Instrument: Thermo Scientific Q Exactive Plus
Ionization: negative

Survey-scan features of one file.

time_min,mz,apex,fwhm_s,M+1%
14.28,350.2701,4.3e5,4,28
14.28,483.2730,3.5e5,11,-
14.28,356.1867,2.0e5,2,22
14.30,653.3752,6.0e5,3,36
14.30,692.3862,2.3e5,3,-
14.30,312.2545,2.0e5,2,20
14.31,524.2994,3.2e5,7,27
14.31,251.9481,2.1e5,8,-
14.31,298.0058,1.5e5,22,12
14.31,258.9949,1.0e5,23,-
14.32,495.2955,8.9e4,3,37
14.32,447.0640,1.2e5,2,33
14.32,606.2413,1.1e5,3,45
14.34,101.9337,3.1e5,7,-
14.35,231.9318,7.0e5,3,-
14.35,377.1426,5.6e5,3,23
14.35,117.9287,4.0e5,4,7
14.35,497.2580,3.5e5,4,29
14.35,396.1166,1.9e5,3,27
14.35,377.2729,1.9e5,38,23
14.35,187.9420,1.4e5,3,-
14.35,297.2435,1.4e5,5,24
14.35,132.8679,1.2e5,3,-
14.35,129.9757,1.1e5,40,-
14.35,118.9269,8.7e4,7,-
14.36,334.2520,5.4e5,3,-
14.36,344.2807,4.2e5,3,20
14.36,277.2174,2.7e5,3,18
14.36,491.2779,1.7e5,6,28
14.36,114.9340,1.7e5,14,-
14.36,447.2966,1.6e5,3,25
14.36,361.2710,1.1e5,3,-
14.36,386.2371,9.6e4,5,24
14.38,451.2702,1.4e5,3,-
14.38,383.2915,1.1e5,3,-
14.39,101.9808,2.8e5,6,-
14.40,351.2028,5.9e5,3,19
14.40,354.3013,1.5e5,3,28
14.40,305.1973,9.9e4,3,-
14.40,390.2137,9.6e4,3,-
14.41,547.3487,4.3e5,2,30
14.41,106.0410,2.9e5,2,-
14.41,586.3595,2.2e5,3,32
14.41,401.2332,1.1e5,2,23
14.42,339.2152,1.8e5,3,18
14.42,356.2441,1.6e5,3,19
14.42,378.2260,1.2e5,3,24
14.43,623.4162,1.6e5,3,38
14.44,555.2842,1.1e6,10,28
14.44,168.9867,9.2e4,16,-
14.45,106.0411,6.4e5,2,-
14.45,298.0057,1.5e5,7,-
14.46,407.2440,1.4e5,3,30
14.46,258.9949,1.1e5,8,10
14.46,326.9823,9.0e4,8,-
14.46,447.2965,1.5e5,5,24
14.47,191.0075,4.1e5,16,-
14.47,486.3072,1.4e5,5,28
14.48,101.9808,2.9e5,19,-
14.49,169.0255,9.8e5,5,6
14.49,589.3032,2.5e5,5,34
14.49,522.3259,9.9e4,6,25
14.50,473.3119,6.9e5,3,27
14.50,327.2330,5.6e5,3,24
14.50,327.1270,4.8e5,3,16
14.50,101.9337,4.0e5,3,6
14.50,582.5103,3.5e5,8,36
14.50,346.1009,2.4e5,3,-
14.50,98.9392,1.8e5,4,-
14.50,785.6011,1.3e5,12,55
14.50,395.1404,1.3e5,4,22
14.50,132.8679,1.3e5,4,-
14.50,463.2835,1.2e5,3,35
14.50,490.3021,1.1e5,3,-
14.50,372.1244,9.3e4,3,-
14.51,512.3229,4.9e5,3,30
14.51,621.5210,2.4e5,8,41
14.51,487.1132,2.3e5,3,37
14.51,526.1242,2.1e5,3,37
14.52,106.0410,2.8e5,4,-
14.53,124.0015,7.4e5,17,-
14.55,409.3070,2.1e5,3,24
14.56,370.2961,8.0e5,3,23
14.56,740.4377,1.1e5,2,46
14.56,655.4211,1.0e5,2,36
14.57,298.0056,1.4e5,7,-
14.59,163.1126,2.2e5,2,10
14.59,424.2491,1.3e5,2,27
14.60,497.2178,9.9e4,3,32
14.60,473.3117,8.8e5,3,25
14.60,512.3226,4.9e5,4,30
14.60,353.2002,2.7e5,7,19
14.61,106.0410,5.0e5,2,-
14.62,412.2860,2.3e5,3,25
14.62,251.9480,2.0e5,13,-
14.62,202.9083,1.5e5,13,-
14.62,565.3591,1.2e5,3,27
14.62,327.2900,1.1e5,3,22
14.63,483.2934,1.9e5,10,-
14.63,484.2759,1.2e5,10,19
14.65,483.2728,4.9e5,9,-
14.65,411.2863,3.2e5,3,-
14.65,394.2572,1.9e5,3,22
14.65,588.2975,1.7e5,11,-
14.65,566.3154,1.3e5,11,33
14.65,433.2681,1.2e5,3,20
14.66,639.4949,2.6e5,13,38
14.66,303.2328,2.5e5,2,18
14.66,549.2867,1.8e5,15,-
14.68,106.0410,4.5e5,3,-
14.72,116.9212,3.2e5,4,-
14.74,607.3851,4.0e5,3,33
14.76,106.0410,3.7e5,3,-
14.76,139.9445,9.5e4,31,-
14.77,341.1425,9.7e4,3,15
14.78,471.3324,5.3e5,3,30
14.78,134.8946,2.2e5,18,-
14.78,437.3020,1.9e5,4,26
14.78,369.2644,1.1e5,3,-
14.78,415.2812,9.7e4,4,-
14.80,105.9604,9.1e5,45,1
14.80,231.9316,7.1e5,3,-
14.80,379.1581,5.6e5,3,24
14.80,101.9337,5.6e5,10,5
14.80,99.9258,4.2e5,29,8
14.80,113.9262,2.5e5,24,-
14.80,98.9391,2.3e5,10,-
14.80,420.2730,2.2e5,4,22
14.80,398.1320,1.5e5,3,25
14.80,187.9419,1.5e5,3,-
14.80,102.9319,1.5e5,10,-
14.80,279.2329,1.3e5,4,20
14.80,596.4895,1.0e5,6,39
14.80,642.3953,9.8e4,2,39
14.82,106.0410,3.8e5,1,-
14.82,473.3119,2.7e5,5,27
14.83,512.3229,1.8e5,3,37
14.83,146.9659,9.6e4,9,-
14.83,173.9785,8.6e4,4,-
14.84,124.0016,5.3e5,3,-
14.84,101.9808,2.9e5,3,-
14.84,191.0075,2.7e5,3,-
14.86,365.2462,2.0e5,3,-
14.87,586.5050,2.7e5,4,35
14.87,383.3529,2.0e5,5,30
14.87,628.5517,1.5e5,5,45
14.87,132.8678,1.2e5,10,-
14.87,341.1424,9.0e4,3,-
14.88,479.3587,3.5e5,3,29
14.88,503.2139,2.8e5,3,41
14.88,397.2262,2.1e5,4,19
14.88,584.2202,1.5e5,3,40
14.88,362.2371,1.4e5,7,22
14.88,354.3013,1.2e5,2,25
14.88,567.2299,1.0e5,2,35
14.88,549.2196,9.2e4,3,31
14.89,106.0410,3.0e5,2,-
14.89,518.3697,1.1e5,3,28
14.90,606.2409,5.5e5,3,45
14.90,375.1847,2.7e5,6,22
14.90,625.5158,1.2e5,4,41
14.90,667.5629,9.8e4,12,-
14.92,299.2590,1.1e5,3,21
14.92,145.0514,9.8e4,2,-
14.93,196.0364,1.9e5,9,-
14.94,421.1903,1.1e5,6,29
14.95,173.9785,1.2e5,17,-
14.95,139.9445,1.1e5,20,-
14.98,405.1738,2.3e5,3,25
15.00,325.1842,7.9e5,19,19
15.03,298.0057,1.5e5,13,-
15.04,191.0075,3.5e5,20,-
15.04,549.3645,1.0e5,3,32
15.04,588.3752,9.7e4,3,36
15.05,124.0015,7.0e5,20,-
15.05,473.3482,1.1e5,3,27
15.06,101.9808,4.5e5,19,-
15.06,168.9867,1.2e5,19,5
15.08,106.0410,5.2e5,1,-
15.10,483.3154,9.5e4,9,30
15.12,146.9659,1.5e5,18,-
15.15,99.9258,2.2e5,4,-
15.15,113.9262,1.4e5,4,-
15.16,106.0410,6.2e5,1,-
15.17,299.2591,2.0e5,3,18
15.17,481.1570,1.7e5,2,33
15.19,106.0410,8.5e5,2,-
15.20,169.0255,4.5e5,3,-
15.20,655.5266,1.7e5,3,42
15.21,113.9262,2.7e5,2,-
15.21,633.5058,1.7e5,3,38
15.21,606.4870,1.1e5,2,40
15.22,116.9209,7.3e5,3,-
15.22,145.9236,4.2e5,3,9
15.22,98.9391,2.7e5,2,-
15.22,372.3118,1.3e5,4,23
15.22,339.2539,1.1e5,3,24
15.23,105.9604,9.0e5,55,-
15.23,231.9317,7.2e5,4,-
15.23,99.9258,5.1e5,15,8
